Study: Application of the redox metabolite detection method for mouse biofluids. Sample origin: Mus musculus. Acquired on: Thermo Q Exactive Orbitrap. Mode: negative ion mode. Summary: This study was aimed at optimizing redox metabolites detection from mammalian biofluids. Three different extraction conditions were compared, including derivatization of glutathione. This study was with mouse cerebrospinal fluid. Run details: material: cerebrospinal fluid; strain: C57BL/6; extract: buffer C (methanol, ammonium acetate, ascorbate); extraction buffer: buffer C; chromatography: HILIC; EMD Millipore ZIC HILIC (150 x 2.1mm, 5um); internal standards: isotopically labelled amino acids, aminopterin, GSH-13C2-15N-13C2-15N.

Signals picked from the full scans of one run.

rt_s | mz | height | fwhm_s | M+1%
475 | 351.074 | 4.0e4 | 18 | -
475 | 357.025 | 3.3e4 | 15 | -
475 | 222.981 | 1.3e5 | 18 | -
475 | 291.053 | 1.3e5 | 6 | 11
475 | 381.049 | 9.9e4 | 18 | -
475 | 195.811 | 7.8e4 | 27 | -
475 | 189.021 | 7.3e4 | 20 | -
475 | 362.054 | 6.3e4 | 3 | -
475 | 160.842 | 6.3e4 | 8 | -
475 | 391.033 | 5.5e4 | 3 | -
475 | 199.805 | 5.1e4 | 11 | -
475 | 86.000 | 5.0e4 | 12 | -
475 | 353.036 | 4.3e4 | 18 | -
475 | 116.983 | 3.6e4 | 24 | -
475 | 306.985 | 3.4e4 | 3 | -
475 | 136.863 | 3.1e4 | 11 | -
475 | 551.026 | 3.1e4 | 14 | -
475 | 290.056 | 2.9e4 | 6 | -
475 | 543.039 | 2.9e4 | 9 | -
475 | 277.037 | 2.9e4 | 9 | -
475 | 380.052 | 2.5e4 | 20 | -
475 | 354.068 | 2.5e4 | 10 | -
475 | 513.058 | 2.3e4 | 14 | -
475 | 379.069 | 2.3e4 | 6 | -
475 | 319.048 | 2.2e4 | 5 | -
475 | 390.049 | 2.1e4 | 12 | -
475 | 359.049 | 2.0e4 | 8 | -
475 | 240.059 | 1.9e4 | 3 | -
475 | 459.025 | 1.8e4 | 3 | -
475 | 595.009 | 1.7e4 | 6 | -
477 | 394.966 | 1.3e5 | 4 | 18
477 | 362.042 | 1.1e5 | 21 | -
477 | 446.991 | 6.5e4 | 15 | -
477 | 163.034 | 1.0e5 | 14 | -
477 | 201.052 | 9.4e4 | 14 | -
477 | 721.070 | 7.1e4 | 15 | -
477 | 373.063 | 5.6e4 | 26 | -
477 | 280.939 | 4.2e4 | 20 | -
477 | 200.020 | 3.7e4 | 38 | -
477 | 749.067 | 3.5e4 | 12 | -
477 | 163.081 | 3.5e4 | 9 | -
477 | 124.988 | 3.3e4 | 11 | -
477 | 378.038 | 3.3e4 | 24 | -
477 | 418.996 | 2.8e4 | 11 | -
477 | 464.956 | 2.6e4 | 18 | -
477 | 100.988 | 1.9e4 | 6 | -
477 | 501.044 | 1.8e4 | 11 | -
477 | 907.086 | 1.8e4 | 8 | -
477 | 699.077 | 1.7e4 | 5 | -
478 | 135.024 | 1.4e5 | 11 | -
478 | 244.023 | 5.5e4 | 18 | -
478 | 173.082 | 4.1e4 | 23 | -
478 | 220.147 | 3.8e4 | 7 | -
478 | 198.004 | 3.7e4 | 29 | -
478 | 96.985 | 3.5e4 | 6 | -
478 | 162.970 | 3.2e4 | 6 | -
478 | 307.030 | 2.6e4 | 5 | -
478 | 281.057 | 2.4e4 | 9 | -
478 | 350.053 | 2.3e4 | 15 | -
478 | 233.191 | 2.3e4 | 11 | -
478 | 329.073 | 2.2e4 | 5 | -
478 | 374.113 | 2.1e4 | 14 | -
478 | 239.140 | 2.1e4 | 15 | -
478 | 153.092 | 2.0e4 | 11 | -
478 | 214.000 | 1.8e4 | 14 | -
480 | 211.001 | 7.2e4 | 15 | -
480 | 263.058 | 5.9e4 | 13 | -
480 | 351.055 | 5.7e4 | 12 | -
480 | 336.062 | 4.4e4 | 11 | -
480 | 152.996 | 4.3e4 | 20 | -
480 | 234.158 | 3.9e4 | 5 | -
480 | 117.056 | 3.0e4 | 14 | -
480 | 333.044 | 2.9e4 | 12 | -
480 | 262.061 | 2.7e4 | 5 | -
480 | 169.123 | 2.5e4 | 6 | -
480 | 329.062 | 2.5e4 | 12 | -
480 | 270.252 | 2.4e4 | 6 | -
480 | 354.068 | 2.2e4 | 5 | -
480 | 343.028 | 1.9e4 | 7 | -
480 | 342.021 | 1.7e4 | 5 | -
480 | 280.207 | 1.7e4 | 9 | -
480 | 123.045 | 1.7e4 | 14 | -
481 | 507.058 | 5.7e4 | 12 | -
481 | 215.033 | 5.6e4 | 17 | -
481 | 693.075 | 2.4e4 | 8 | -
481 | 306.062 | 2.2e4 | 6 | -
481 | 221.118 | 2.1e4 | 8 | -
481 | 223.077 | 2.1e4 | 6 | -
481 | 381.031 | 2.0e4 | 8 | -
483 | 353.054 | 5.8e4 | 15 | -
483 | 365.054 | 2.1e4 | 6 | -
483 | 334.058 | 2.0e4 | 9 | -
483 | 341.019 | 1.3e5 | 11 | -
483 | 132.868 | 1.1e5 | 48 | -
483 | 210.983 | 1.1e5 | 29 | -
483 | 299.062 | 6.1e4 | 10 | -
483 | 313.024 | 6.0e4 | 11 | -
483 | 330.021 | 5.3e4 | 9 | -
483 | 228.009 | 5.2e4 | 25 | -
483 | 308.067 | 4.7e4 | 14 | -
483 | 224.940 | 3.9e4 | 7 | -
483 | 74.962 | 3.5e4 | 29 | -
483 | 134.047 | 3.4e4 | 18 | -
483 | 193.024 | 3.1e4 | 11 | -
483 | 565.018 | 2.7e4 | 7 | -
483 | 401.058 | 2.5e4 | 9 | -
483 | 131.071 | 2.5e4 | 57 | -
483 | 323.079 | 2.3e4 | 11 | -
483 | 149.061 | 2.2e4 | 8 | -
483 | 248.054 | 2.1e4 | 3 | -
483 | 283.256 | 1.9e4 | 5 | -
483 | 266.151 | 1.8e4 | 3 | -
483 | 211.134 | 1.8e4 | 6 | -
483 | 257.028 | 1.6e4 | 5 | -
484 | 343.052 | 7.9e4 | 13 | -
484 | 94.925 | 1.1e5 | 21 | -
484 | 189.004 | 9.9e4 | 27 | -
484 | 133.014 | 6.8e4 | 78 | -
484 | 379.003 | 6.1e4 | 9 | -
484 | 271.067 | 5.4e4 | 5 | -
484 | 157.012 | 3.9e4 | 18 | -
484 | 246.057 | 2.9e4 | 21 | -
484 | 245.043 | 2.7e4 | 6 | -
484 | 337.018 | 2.1e4 | 9 | -
486 | 239.004 | 1.4e5 | 12 | -
486 | 283.056 | 2.2e4 | 8 | -
486 | 194.986 | 1.0e5 | 18 | -
486 | 322.047 | 5.7e4 | 12 | -
486 | 157.037 | 3.9e4 | 17 | -
486 | 134.988 | 3.3e4 | 14 | -
486 | 157.051 | 3.1e4 | 26 | -
486 | 135.012 | 2.8e4 | 9 | -
486 | 223.134 | 2.7e4 | 3 | -
486 | 246.020 | 2.7e4 | 15 | -
486 | 479.063 | 2.6e4 | 8 | -
486 | 279.037 | 2.4e4 | 8 | -
486 | 351.038 | 2.4e4 | 11 | -
486 | 338.898 | 1.9e4 | 8 | -
486 | 438.959 | 1.7e4 | 6 | -
486 | 265.164 | 1.7e4 | 5 | -
487 | 135.034 | 1.4e5 | 14 | -
487 | 135.039 | 5.8e4 | 8 | -
487 | 145.024 | 5.4e4 | 8 | -
487 | 187.098 | 4.2e4 | 54 | -
487 | 159.067 | 3.6e4 | 18 | -
487 | 238.007 | 3.5e4 | 13 | -
487 | 183.103 | 3.3e4 | 77 | -
487 | 311.051 | 2.6e4 | 5 | -
487 | 96.922 | 2.4e4 | 9 | -
487 | 131.024 | 2.2e4 | 9 | -
487 | 269.212 | 2.1e4 | 11 | -
487 | 323.060 | 2.0e4 | 9 | -
487 | 391.002 | 1.7e4 | 8 | -
489 | 345.028 | 2.6e4 | 12 | -
489 | 252.944 | 2.6e4 | 9 | -
489 | 293.049 | 1.4e5 | 11 | 8
489 | 197.808 | 1.3e5 | 21 | -
489 | 182.988 | 1.1e5 | 17 | -
489 | 96.977 | 1.0e5 | 15 | -
489 | 394.966 | 8.2e4 | 4 | -
489 | 362.042 | 7.3e4 | 3 | -
489 | 287.039 | 6.2e4 | 17 | -
489 | 135.037 | 5.9e4 | 18 | -
489 | 134.865 | 5.9e4 | 56 | -
489 | 288.041 | 5.0e4 | 8 | -
489 | 405.029 | 4.9e4 | 41 | -
489 | 250.947 | 3.7e4 | 12 | -
489 | 391.033 | 3.5e4 | 5 | -
489 | 93.019 | 3.4e4 | 9 | -
489 | 150.887 | 3.2e4 | 12 | -
489 | 186.978 | 3.1e4 | 21 | -
489 | 229.000 | 3.1e4 | 12 | -
489 | 158.994 | 3.0e4 | 15 | -
489 | 91.040 | 3.0e4 | 12 | -
489 | 371.047 | 3.0e4 | 22 | -
489 | 352.070 | 2.8e4 | 5 | -
489 | 222.999 | 2.6e4 | 5 | -
489 | 344.998 | 2.1e4 | 8 | -
489 | 277.056 | 2.1e4 | 6 | -
489 | 135.016 | 2.0e4 | 8 | -
489 | 309.174 | 2.0e4 | 5 | -
489 | 163.040 | 2.0e4 | 6 | -
489 | 367.050 | 1.9e4 | 5 | -
489 | 352.055 | 1.8e4 | 6 | -
489 | 280.207 | 1.8e4 | 5 | -
489 | 116.072 | 1.7e4 | 12 | -
490 | 315.057 | 7.4e4 | 10 | -
490 | 323.043 | 6.4e4 | 12 | 16
490 | 167.038 | 2.4e4 | 8 | -
490 | 248.978 | 2.4e4 | 15 | -
490 | 316.981 | 2.3e4 | 14 | -
490 | 262.153 | 2.3e4 | 3 | -
490 | 165.997 | 2.0e4 | 11 | -
490 | 388.987 | 2.0e4 | 11 | -
490 | 262.929 | 1.9e4 | 6 | -
490 | 257.239 | 1.8e4 | 17 | -
490 | 223.077 | 1.8e4 | 8 | -
490 | 227.129 | 1.7e4 | 3 | -
492 | 216.994 | 8.2e4 | 18 | -
492 | 204.970 | 4.9e4 | 14 | -
